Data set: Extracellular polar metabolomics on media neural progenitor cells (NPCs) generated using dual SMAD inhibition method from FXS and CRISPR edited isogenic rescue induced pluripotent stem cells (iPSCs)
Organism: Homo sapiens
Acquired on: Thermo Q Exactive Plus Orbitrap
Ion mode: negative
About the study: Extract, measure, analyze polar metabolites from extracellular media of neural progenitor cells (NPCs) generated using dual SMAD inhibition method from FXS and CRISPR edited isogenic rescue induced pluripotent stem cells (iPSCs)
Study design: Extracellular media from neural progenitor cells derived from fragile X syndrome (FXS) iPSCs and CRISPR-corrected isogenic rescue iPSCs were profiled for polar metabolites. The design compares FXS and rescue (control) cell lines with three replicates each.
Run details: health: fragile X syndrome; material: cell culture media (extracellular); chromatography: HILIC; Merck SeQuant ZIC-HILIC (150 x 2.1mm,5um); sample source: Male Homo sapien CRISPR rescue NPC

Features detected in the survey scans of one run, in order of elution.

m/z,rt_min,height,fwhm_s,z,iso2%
126.019,15.60,6.6e4,9,-,-
189.041,15.60,5.8e4,16,-,-
153.030,15.62,6.3e4,12,-,-
133.051,15.65,3.3e5,9,-,-
175.953,15.65,6.4e4,35,-,-
94.982,15.67,1.4e5,16,-,-
172.965,15.67,9.3e4,9,-,-
172.950,15.70,1.1e5,19,-,-
133.050,15.72,4.4e5,4,-,-
137.046,15.72,9.5e4,26,-,-
84.019,15.72,9.5e4,7,-,-
76.003,15.72,8.7e4,10,-,-
117.045,15.72,8.6e4,22,-,-
180.077,15.72,8.6e4,35,-,-
123.030,15.72,8.2e4,22,-,-
79.029,15.72,7.8e4,10,-,-
94.040,15.72,7.8e4,13,-,-
104.024,15.72,7.8e4,16,-,-
97.003,15.72,7.0e4,13,-,-
123.038,15.72,5.8e4,6,-,-
564.855,15.72,8.5e4,97,-,-
640.835,15.74,9.7e4,109,-,-
172.964,15.74,8.6e4,6,-,-
114.935,15.77,8.9e4,75,-,-
409.898,15.77,8.5e4,84,-,-
132.037,15.77,6.0e4,7,-,-
125.899,15.77,5.8e4,16,-,-
562.858,15.79,3.4e5,89,-,-
109.941,15.79,6.6e4,6,-,-
133.051,15.82,3.8e5,6,-,-
199.073,15.82,7.5e4,30,-,-
212.057,15.82,6.2e4,17,-,-
111.044,15.84,6.0e4,48,-,-
126.018,15.84,6.0e4,12,-,-
172.950,15.86,1.1e5,17,-,-
76.003,15.86,7.6e4,10,-,-
104.024,15.86,7.5e4,9,-,-
133.051,15.89,4.1e5,7,-,-
466.870,15.89,2.5e5,109,-,-
98.035,15.89,9.3e4,35,-,-
84.019,15.89,7.7e4,9,-,-
218.068,15.89,6.9e4,19,-,-
141.029,15.89,6.8e4,16,-,-
79.029,15.89,6.3e4,10,-,-
209.934,15.89,6.2e4,59,-,-
176.082,15.89,5.8e4,14,-,-
170.046,15.89,5.8e4,12,-,-
485.880,15.91,3.2e5,96,-,-
486.877,15.91,2.4e5,86,1,-
172.950,15.91,1.1e5,12,-,-
184.937,15.91,6.2e4,35,-,-
174.946,15.96,6.3e4,23,-,-
175.953,15.96,5.9e4,13,-,-
274.891,15.98,5.7e4,68,-,-
544.847,16.01,1.4e5,97,-,-
107.933,16.01,6.9e4,61,-,-
467.869,16.01,6.9e4,119,-,-
94.987,16.03,7.4e4,10,-,-
563.858,16.06,1.1e5,93,-,-
389.892,16.06,5.7e4,90,-,-
622.825,16.09,5.7e4,119,-,-
172.964,16.13,7.8e4,6,-,-
94.040,16.18,6.7e4,9,-,-
133.051,16.20,4.8e5,19,-,-
123.030,16.20,8.3e4,6,-,-
104.024,16.20,7.9e4,14,-,-
79.029,16.20,7.7e4,17,-,-
218.068,16.20,7.3e4,17,-,-
217.073,16.20,6.6e4,65,-,-
189.041,16.20,6.3e4,12,-,-
162.041,16.20,5.7e4,10,-,-
94.976,16.25,1.3e5,6,-,-
132.037,16.25,6.9e4,23,-,-
97.003,16.27,6.2e4,14,-,-
94.982,16.32,1.4e5,13,-,-
133.051,16.35,3.9e5,7,-,-
215.093,16.37,6.5e4,14,-,-
